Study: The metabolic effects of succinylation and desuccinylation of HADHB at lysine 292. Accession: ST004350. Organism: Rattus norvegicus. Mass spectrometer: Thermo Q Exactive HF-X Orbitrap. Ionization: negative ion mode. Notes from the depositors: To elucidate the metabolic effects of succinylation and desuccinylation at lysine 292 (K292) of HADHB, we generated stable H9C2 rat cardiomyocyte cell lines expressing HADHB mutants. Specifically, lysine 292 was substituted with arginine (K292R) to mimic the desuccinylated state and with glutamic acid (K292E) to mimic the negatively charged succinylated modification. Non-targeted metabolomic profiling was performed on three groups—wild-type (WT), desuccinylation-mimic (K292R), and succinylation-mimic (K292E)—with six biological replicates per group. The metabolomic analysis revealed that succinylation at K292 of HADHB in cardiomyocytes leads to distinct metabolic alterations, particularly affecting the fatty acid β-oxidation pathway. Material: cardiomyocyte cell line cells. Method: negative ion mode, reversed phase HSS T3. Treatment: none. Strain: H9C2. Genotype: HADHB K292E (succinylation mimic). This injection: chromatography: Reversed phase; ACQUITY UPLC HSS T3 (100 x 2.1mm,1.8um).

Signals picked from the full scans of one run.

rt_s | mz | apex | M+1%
433 | 221.1027 | 3.5e5 | -
433 | 315.0570 | 3.4e5 | -
433 | 484.2732 | 1.0e6 | -
433 | 337.2106 | 3.8e5 | -
434 | 699.4774 | 2.2e6 | -
434 | 361.2598 | 6.4e5 | -
435 | 107.0431 | 5.1e6 | -
435 | 131.0351 | 4.7e6 | -
435 | 297.2787 | 4.1e6 | 22
435 | 157.0511 | 2.3e6 | -
435 | 214.1903 | 1.9e6 | -
435 | 121.0506 | 1.3e6 | -
435 | 275.2183 | 6.8e5 | -
435 | 752.7099 | 5.1e5 | -
435 | 173.0454 | 3.4e5 | -
436 | 133.0507 | 2.4e6 | -
436 | 449.0611 | 2.3e6 | -
436 | 271.2091 | 1.9e6 | -
436 | 120.0559 | 1.6e6 | -
436 | 186.0773 | 1.5e6 | -
436 | 132.0554 | 1.4e6 | -
436 | 163.0615 | 1.1e6 | -
436 | 134.0348 | 1.1e6 | -
436 | 91.0292 | 1.0e6 | -
436 | 122.0351 | 9.7e5 | -
436 | 124.0505 | 8.8e5 | -
436 | 158.0459 | 7.2e5 | -
436 | 205.0726 | 6.6e5 | -
436 | 321.1732 | 5.9e5 | -
436 | 136.0505 | 5.2e5 | -
436 | 175.0613 | 4.7e5 | -
436 | 120.0192 | 4.2e5 | -
436 | 737.5356 | 3.8e5 | -
436 | 96.0081 | 3.4e5 | -
436 | 448.0620 | 3.0e6 | -
436 | 525.0518 | 2.3e6 | -
436 | 421.2250 | 2.0e6 | 22
436 | 381.1960 | 1.9e6 | 33
436 | 616.1036 | 1.0e6 | -
436 | 313.2747 | 7.8e5 | -
